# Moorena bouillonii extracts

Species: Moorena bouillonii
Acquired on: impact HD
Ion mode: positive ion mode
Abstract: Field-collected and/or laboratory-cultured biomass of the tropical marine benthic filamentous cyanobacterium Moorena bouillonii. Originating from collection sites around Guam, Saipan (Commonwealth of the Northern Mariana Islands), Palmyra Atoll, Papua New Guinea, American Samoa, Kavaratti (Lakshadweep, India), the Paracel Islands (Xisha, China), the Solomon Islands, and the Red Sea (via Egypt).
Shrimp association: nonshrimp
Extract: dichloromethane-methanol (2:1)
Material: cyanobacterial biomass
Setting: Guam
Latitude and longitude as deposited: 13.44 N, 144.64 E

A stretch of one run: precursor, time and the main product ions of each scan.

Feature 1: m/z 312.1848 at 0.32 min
83.054   4, 91.023   2, 100.083   9, 107.021   24, 119.022   4, 152.038   2, 157.042   3, 157.078   3, 167.064   9, 170.053   4,
171.056   2, 185.076   12, 195.061   9, 196.065   2, 198.049   4, 206.136   10, 213.073   100, 214.077   9, 312.182   4

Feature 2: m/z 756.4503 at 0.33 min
86.065   3, 98.031   4, 126.029   17, 142.062   7, 193.114   3, 195.130   5, 196.115   12, 211.126   42, 212.129   5, 239.124   2,
274.131   6, 324.218   100, 325.221   20, 326.223   3, 437.307   68, 438.310   19, 439.313   3, 628.407   13, 629.408   6

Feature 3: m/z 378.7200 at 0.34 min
85.974   3, 86.065   32, 98.031   12, 114.064   12, 121.038   12, 126.029   23, 129.022   5, 142.062   15, 149.060   4, 149.099   9,
164.085   100, 165.088   11, 192.083   4, 195.131   6, 196.114   15, 211.126   34, 212.129   5, 219.143   4, 255.155   4, 274.131   5,
324.217   55, 325.221   8

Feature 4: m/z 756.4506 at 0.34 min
86.065   5, 98.032   5, 126.029   17, 142.062   7, 193.115   4, 195.130   4, 196.115   11, 211.127   42, 212.129   5, 239.124   3,
274.131   7, 280.226   2, 324.218   100, 325.220   20, 326.226   2, 437.308   63, 438.309   19, 439.313   2, 628.408   13, 629.411   6

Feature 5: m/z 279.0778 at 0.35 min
91.024   10, 92.019   20, 105.041   12, 107.020   9, 108.016   64, 110.034   12, 121.037   8, 122.044   14, 124.061   100, 128.038   8,
129.046   9, 131.024   19, 133.040   11, 155.988   42, 186.012   27, 196.094   19, 203.063   10, 204.025   44, 205.082   8, 213.096   18,
215.067   13, 279.081   13

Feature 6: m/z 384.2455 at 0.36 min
83.054   4, 101.991   3, 107.021   10, 119.022   3, 121.039   3, 133.045   2, 133.079   4, 135.055   100, 136.058   8, 149.037   6,
164.085   4, 168.089   2, 222.052   2, 241.109   5, 267.124   14, 268.123   3, 302.162   37, 303.079   2, 303.164   5, 306.120   2,
382.178   3, 384.246   71

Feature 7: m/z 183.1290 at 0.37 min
72.047   100, 91.024   5, 97.939   19, 113.936   16, 115.025   10, 118.918   10, 131.952   6, 136.928   7, 137.993   8, 141.933   8,
166.058   5

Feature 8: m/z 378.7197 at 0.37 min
86.065   27, 98.029   7, 114.065   13, 121.038   8, 123.091   5, 126.030   17, 142.062   10, 149.037   5, 149.099   6, 164.085   100,
165.089   9, 184.116   8, 195.128   6, 196.114   10, 211.126   52, 244.094   5, 245.078   6, 324.218   49, 325.215   11, 376.166   16,
377.152   11, 377.184   25

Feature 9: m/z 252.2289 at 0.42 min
71.026   11, 83.053   9, 88.056   10, 91.024   1, 105.002   1, 125.081   22, 126.086   2, 129.006   2, 133.004   1, 133.945   1,
153.115   2, 163.016   1, 167.065   1, 170.144   34, 171.147   4, 178.060   2, 181.970   1, 207.167   5, 222.075   15, 250.132   1,
252.229   100

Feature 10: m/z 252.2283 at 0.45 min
71.027   9, 83.054   9, 88.056   6, 91.023   2, 95.058   2, 105.041   2, 109.037   2, 125.081   26, 126.085   3, 129.044   2,
130.976   2, 152.037   2, 170.143   35, 171.151   2, 179.064   2, 179.971   3, 207.170   3, 207.969   2, 222.075   2, 252.229   100

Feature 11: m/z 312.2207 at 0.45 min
94.035   7, 159.058   2, 203.124   19, 204.127   2, 219.157   100, 220.161   14

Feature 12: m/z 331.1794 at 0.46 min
117.043   7, 131.059   6, 145.042   13, 157.042   7, 157.079   8, 159.058   10, 161.074   8, 171.061   22, 179.065   7, 189.073   7,
203.087   100, 204.091   14, 215.088   15, 225.075   12, 227.126   14, 229.104   11, 250.107   29, 267.164   7, 269.175   6, 313.170   7,
329.129   7, 331.179   24

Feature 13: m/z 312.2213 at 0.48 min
94.035   8, 203.125   21, 204.127   4, 219.157   100, 220.161   17

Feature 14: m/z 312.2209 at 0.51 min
94.035   6, 107.058   3, 147.060   2, 187.054   2, 203.126   18, 219.157   100, 220.160   15

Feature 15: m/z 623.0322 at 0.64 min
125.966   4, 269.924   4, 287.935   4, 289.931   6, 311.937   4, 331.944   11, 333.939   4, 351.952   8, 353.947   4, 393.963   20,
395.960   4, 413.971   14, 415.966   12, 455.982   19, 457.979   6, 475.990   19, 477.985   34, 478.985   4, 540.004   87, 541.006   10,
558.015   28, 623.032   100

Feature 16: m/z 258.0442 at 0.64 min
79.021   3, 105.005   3, 105.041   3, 107.021   100, 108.024   8, 109.074   3, 128.036   3, 129.044   2, 135.996   19, 150.014   5,
151.993   27, 152.997   3, 155.064   2, 163.995   4, 215.067   10, 243.066   3

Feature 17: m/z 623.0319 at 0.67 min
269.924   4, 287.935   4, 289.931   6, 290.915   4, 291.927   4, 329.948   4, 331.944   11, 351.952   8, 353.948   4, 373.957   4,
393.964   18, 413.970   14, 415.967   12, 455.983   18, 457.979   5, 475.989   20, 477.986   33, 540.004   85, 541.007   10, 558.015   29,
559.018   4, 623.032   100

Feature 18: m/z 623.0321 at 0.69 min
269.923   4, 289.930   7, 291.926   4, 331.944   11, 333.940   4, 351.952   7, 353.947   4, 393.963   22, 395.959   4, 413.970   13,
415.966   13, 455.983   18, 457.978   6, 475.990   21, 477.986   36, 478.984   4, 540.004   86, 541.007   9, 558.015   31, 623.031   100

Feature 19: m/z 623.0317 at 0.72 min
269.923   4, 287.935   4, 289.930   6, 291.925   4, 331.944   11, 333.939   4, 351.950   7, 353.947   5, 393.963   19, 395.960   4,
413.970   13, 415.967   11, 455.983   18, 457.979   6, 475.989   20, 477.985   36, 540.004   89, 541.006   10, 558.015   29, 623.032   100

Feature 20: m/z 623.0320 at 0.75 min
269.923   5, 287.935   4, 289.931   6, 331.944   10, 351.951   9, 353.947   4, 373.955   4, 393.964   21, 395.959   4, 413.970   12,
415.967   12, 455.983   17, 457.979   6, 475.990   20, 477.986   31, 478.987   4, 540.004   85, 541.006   10, 558.015   29, 559.019   4,
623.031   100

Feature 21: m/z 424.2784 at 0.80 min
112.084   11, 114.100   24, 119.024   7, 119.059   6, 131.060   5, 135.057   11, 147.092   6, 148.990   5, 149.037   20, 150.039   4,
156.115   10, 175.091   100, 176.094   16, 231.064   12, 259.060   6, 307.155   9, 340.157   8, 342.198   28, 343.197   4, 373.113   7,
422.246   7, 424.278   92

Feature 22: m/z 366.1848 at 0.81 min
87.991   22, 105.040   4, 107.021   4, 116.026   32, 117.041   4, 119.058   4, 148.001   100, 149.002   5, 149.998   6, 157.079   4,
161.074   4, 166.136   4, 167.063   4, 169.077   6, 183.165   57, 184.151   9, 213.075   6, 217.084   6, 284.283   7, 349.315   21,
350.314   8, 366.183   20

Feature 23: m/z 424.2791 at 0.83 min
91.023   4, 112.084   10, 114.100   22, 121.036   5, 135.056   24, 147.055   5, 147.096   7, 148.993   4, 149.037   14, 155.062   5,
156.116   5, 175.091   100, 176.094   20, 231.068   8, 245.080   7, 247.058   5, 259.061   5, 306.119   5, 307.161   15, 342.196   26,
422.246   5, 424.279   59

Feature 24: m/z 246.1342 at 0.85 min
83.052   7, 91.024   5, 104.021   6, 107.056   5, 115.025   11, 117.041   4, 124.061   12, 132.019   100, 133.022   7, 135.057   5,
141.049   4, 146.036   7, 148.062   9, 158.060   5, 164.050   16, 165.023   6, 202.059   6, 203.066   6, 215.068   6, 216.073   4,
229.087   13, 246.136   6

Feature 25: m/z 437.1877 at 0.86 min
100.082   3, 107.021   1, 114.102   2, 117.041   3, 129.045   2, 157.075   3, 162.094   1, 216.079   2, 231.066   2, 236.096   2,
240.075   1, 255.064   2, 263.111   2, 275.081   2, 303.110   3, 319.134   2, 331.104   3, 352.160   12, 353.164   6, 354.178   1,
435.233   4, 437.188   100

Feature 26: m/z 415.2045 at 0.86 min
91.024   6, 105.041   2, 107.057   8, 117.042   4, 119.059   100, 120.061   11, 133.041   3, 135.055   14, 136.058   4, 147.039   2,
169.078   2, 413.191   3, 413.217   4, 413.255   3, 415.202   5

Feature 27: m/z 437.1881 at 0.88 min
91.024   2, 100.083   3, 105.040   2, 114.099   2, 117.041   2, 129.043   2, 135.056   2, 159.057   2, 228.076   2, 237.096   2,
245.100   2, 269.088   3, 283.064   3, 303.111   3, 315.092   3, 352.161   17, 353.163   5, 405.197   2, 434.249   5, 435.238   3,
437.188   100

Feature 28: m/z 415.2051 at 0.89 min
91.024   10, 105.040   5, 107.056   21, 117.044   8, 119.058   100, 120.062   11, 123.054   4, 131.024   5, 135.055   11, 136.059   5,
192.074   4, 357.192   6, 359.206   7, 413.249   5

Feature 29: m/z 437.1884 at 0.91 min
100.083   5, 105.005   5, 143.049   2, 145.076   2, 169.081   2, 181.084   2, 196.112   3, 219.061   2, 231.065   2, 244.097   5,
255.066   2, 273.078   2, 303.112   3, 347.132   2, 352.160   12, 353.166   3, 354.175   2, 366.138   3, 434.243   4, 435.204   4,
435.264   3, 437.189   100

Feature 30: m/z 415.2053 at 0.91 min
91.024   8, 104.032   5, 105.004   4, 105.040   4, 107.057   13, 119.059   100, 120.062   7, 135.055   22, 184.112   6, 355.144   3,
413.232   5, 415.207   4

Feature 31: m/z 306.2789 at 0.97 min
83.054   2, 100.083   1, 125.081   12, 126.086   1, 142.110   7, 143.111   1, 207.169   1, 224.196   14, 225.200   1, 306.279   100

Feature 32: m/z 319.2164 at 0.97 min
109.073   8, 119.058   9, 131.060   9, 133.076   8, 135.094   8, 143.059   8, 145.078   12, 147.093   39, 148.095   10, 157.079   9,
159.094   7, 161.111   13, 171.097   12, 185.113   11, 199.130   11, 213.147   10, 229.182   9, 245.210   11, 255.197   75, 256.202   15,
273.209   100, 274.212   18

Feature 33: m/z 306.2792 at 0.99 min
83.053   2, 100.082   3, 125.081   10, 126.085   1, 142.110   6, 207.167   1, 224.195   15, 225.197   2, 306.279   100

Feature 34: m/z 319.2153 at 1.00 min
93.038   7, 105.005   27, 105.041   7, 107.056   6, 117.042   8, 119.058   7, 133.076   10, 143.064   9, 147.094   44, 149.109   22,
150.111   7, 159.097   13, 161.112   11, 163.020   15, 171.096   8, 173.113   7, 199.130   10, 241.072   14, 245.209   6, 255.196   77,
273.207   100, 274.213   15

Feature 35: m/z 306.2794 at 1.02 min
83.054   2, 100.083   3, 125.081   11, 126.084   1, 142.110   6, 207.168   1, 224.196   15, 225.199   2, 306.279   100

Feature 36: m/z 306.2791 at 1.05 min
83.053   2, 100.082   2, 125.081   11, 126.084   1, 142.110   7, 179.972   1, 207.168   1, 224.196   15, 225.198   2, 306.279   100

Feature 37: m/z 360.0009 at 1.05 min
105.041   47, 135.057   65, 341.196   56, 357.197   73, 358.241   100

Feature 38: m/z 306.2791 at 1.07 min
83.054   2, 100.082   3, 125.081   11, 126.085   1, 142.110   6, 143.112   1, 207.168   1, 224.195   15, 225.198   2, 306.279   100

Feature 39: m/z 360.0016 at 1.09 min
81.040   71, 105.042   83, 149.035   75, 175.012   65, 229.089   75, 341.201   64, 358.193   100

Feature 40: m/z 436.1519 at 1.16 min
70.031   3, 100.083   6, 107.020   14, 107.057   6, 114.100   3, 117.040   4, 135.055   100, 135.997   15, 136.057   5, 136.999   5,
151.993   12, 162.015   11, 163.994   28, 208.024   55, 209.026   11, 245.105   3, 320.132   5, 321.133   3, 352.162   8, 354.169   3,
433.217   4, 434.224   4

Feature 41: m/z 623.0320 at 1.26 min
289.932   6, 290.915   4, 329.947   4, 331.944   11, 351.951   8, 353.947   4, 373.956   4, 393.964   19, 413.971   14, 415.966   12,
455.982   17, 457.979   6, 475.989   19, 477.985   34, 478.985   4, 540.004   89, 541.005   10, 558.015   30, 623.032   100

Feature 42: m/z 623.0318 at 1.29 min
125.966   4, 269.924   5, 287.936   4, 289.931   7, 290.917   4, 311.937   4, 331.943   11, 351.952   8, 353.947   5, 373.956   4,
393.964   20, 413.971   14, 415.966   13, 455.982   19, 457.979   6, 475.990   22, 477.985   35, 478.985   4, 540.004   92, 541.006   10,
558.015   30, 623.032   100

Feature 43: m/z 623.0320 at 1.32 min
125.965   4, 287.936   4, 289.931   6, 291.926   4, 331.944   11, 333.941   4, 351.951   8, 353.946   4, 373.957   4, 393.963   20,
395.959   4, 413.970   12, 415.967   12, 455.983   19, 457.980   6, 475.990   19, 477.986   35, 478.983   4, 540.004   90, 541.006   9,
558.015   29, 623.032   100

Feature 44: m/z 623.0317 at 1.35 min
269.923   4, 287.935   4, 289.930   6, 331.945   11, 333.939   4, 351.951   6, 353.947   4, 373.957   4, 393.964   19, 413.971   11,
415.966   11, 455.983   17, 457.979   5, 475.991   19, 477.986   35, 478.985   4, 540.004   86, 541.007   11, 558.015   29, 623.032   100

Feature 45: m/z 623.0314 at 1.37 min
287.935   4, 289.932   6, 290.915   5, 291.927   4, 331.944   12, 351.951   8, 353.947   4, 373.956   4, 393.963   22, 395.960   4,
413.971   13, 415.967   14, 455.983   19, 457.978   5, 475.990   21, 477.986   35, 478.984   4, 540.004   89, 541.007   9, 558.014   31,
559.016   4, 623.031   100

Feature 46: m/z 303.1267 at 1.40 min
84.930   3, 91.024   3, 105.005   100, 105.041   55, 106.008   9, 106.044   6, 121.003   3, 143.059   3, 147.020   22, 148.024   8,
155.063   4, 157.080   3, 159.059   3, 199.053   4, 209.114   3, 213.109   7, 225.075   45, 226.081   8, 246.076   3, 255.194   4,
301.205   3, 303.127   17

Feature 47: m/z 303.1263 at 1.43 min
77.006   4, 79.021   3, 91.025   4, 95.019   3, 103.023   2, 105.005   100, 105.041   65, 106.010   6, 106.044   5, 121.003   4,
147.020   38, 148.025   3, 171.059   2, 173.074   2, 178.059   3, 179.065   3, 199.056   5, 207.098   2, 225.075   47, 226.078   6,
255.194   3, 303.126   15

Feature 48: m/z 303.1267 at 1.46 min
79.021   4, 91.021   4, 103.025   7, 105.005   100, 105.041   58, 106.007   5, 106.046   6, 115.028   4, 133.039   3, 135.093   4,
147.020   27, 148.023   4, 149.110   4, 171.095   6, 181.080   4, 213.110   6, 217.059   4, 225.074   41, 226.080   6, 303.125   17

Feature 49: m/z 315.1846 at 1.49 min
107.057   3, 129.044   2, 131.060   6, 145.041   9, 147.057   8, 157.042   7, 159.094   2, 171.059   15, 171.095   3, 172.066   3,
173.075   4, 181.081   3, 187.092   100, 188.095   12, 199.093   17, 209.114   6, 213.110   15, 226.118   3, 227.126   10, 251.166   3,
269.174   4, 315.183   16

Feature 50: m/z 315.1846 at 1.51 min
117.044   4, 129.044   3, 131.061   7, 143.062   2, 145.041   8, 147.056   9, 157.041   11, 159.094   3, 171.060   12, 171.096   3,
173.075   5, 187.092   100, 188.096   15, 199.093   17, 200.094   2, 209.114   6, 213.109   18, 214.114   2, 226.117   2, 227.126   9,
269.176   4, 315.184   11

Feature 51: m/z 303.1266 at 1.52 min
95.057   6, 103.025   4, 105.005   100, 105.042   42, 106.009   8, 106.044   6, 131.062   5, 145.044   5, 145.078   4, 147.021   29,
148.024   5, 171.093   4, 178.061   4, 183.098   4, 225.073   47, 273.124   4, 303.125   9

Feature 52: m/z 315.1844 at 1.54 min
117.041   3, 129.045   4, 131.060   8, 143.062   3, 145.042   5, 147.055   9, 147.093   3, 157.042   9, 171.060   11, 171.095   3,
173.076   5, 187.092   100, 188.095   17, 199.093   19, 209.078   3, 209.115   8, 211.131   3, 213.110   21, 214.112   3, 227.130   7,
269.175   5, 315.185   14

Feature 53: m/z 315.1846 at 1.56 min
105.041   3, 129.044   4, 131.060   7, 133.073   3, 143.065   3, 145.041   8, 147.057   12, 147.094   4, 157.043   7, 171.061   12,
171.097   4, 172.067   3, 173.077   6, 187.092   100, 188.096   10, 199.092   19, 200.097   3, 209.116   9, 213.110   17, 227.126   9,
269.175   3, 315.183   14

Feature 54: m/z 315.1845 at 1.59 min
105.040   3, 117.044   5, 129.043   4, 131.060   9, 145.041   11, 147.057   7, 147.093   4, 157.042   8, 159.094   3, 171.059   13,
171.096   2, 173.075   4, 187.092   100, 188.095   14, 199.093   17, 200.094   3, 209.116   7, 213.110   17, 214.114   2, 227.127   7,
269.174   4, 315.183   14

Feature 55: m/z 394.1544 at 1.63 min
117.043   5, 119.021   4, 149.000   30, 159.093   5, 212.959   4, 217.085   5, 229.987   46, 230.075   4, 230.993   6, 231.100   4,
231.985   5, 247.067   4, 312.072   100, 313.075   21, 314.069   9, 325.161   6, 343.171   11, 391.282   4, 392.279   3, 394.154   65

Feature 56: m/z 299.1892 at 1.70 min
105.042   3, 115.024   3, 119.060   7, 121.074   6, 129.043   5, 131.060   12, 133.078   3, 143.062   7, 145.077   100, 146.080   18,
147.091   4, 157.079   6, 159.093   3, 169.080   6, 183.096   3, 197.114   10, 211.130   5, 238.152   4, 253.180   7, 282.266   3,
284.163   7, 299.190   45

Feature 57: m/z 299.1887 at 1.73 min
105.042   5, 117.043   3, 119.060   3, 130.051   4, 131.058   8, 143.061   4, 145.077   100, 146.080   14, 147.092   8, 155.063   3,
157.079   4, 159.093   5, 169.080   6, 171.096   4, 183.098   7, 185.114   5, 197.114   15, 198.118   5, 238.158   3, 253.182   3,
284.165   8, 299.189   39

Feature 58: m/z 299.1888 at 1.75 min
93.039   2, 95.056   2, 117.042   3, 121.074   3, 130.052   5, 131.060   7, 143.060   2, 145.077   100, 146.080   10, 147.092   5,
157.077   4, 159.095   4, 169.081   9, 171.095   5, 183.101   2, 185.113   3, 197.113   12, 211.129   3, 223.129   2, 253.180   3,
284.165   10, 299.188   33

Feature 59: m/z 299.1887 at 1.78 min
93.042   3, 117.042   4, 119.061   3, 129.044   3, 130.051   3, 131.060   5, 139.085   3, 145.078   100, 146.082   11, 147.092   3,
157.077   3, 159.096   3, 169.081   8, 171.095   5, 185.112   3, 197.114   7, 198.118   5, 211.130   4, 237.104   3, 239.161   3,
284.163   6, 299.191   37

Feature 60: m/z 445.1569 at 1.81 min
131.060   5, 244.095   7, 245.101   6, 315.096   8, 360.162   6, 361.165   6, 364.195   6, 371.129   5, 375.185   5, 417.155   8,
442.245   5, 443.244   7, 445.158   100
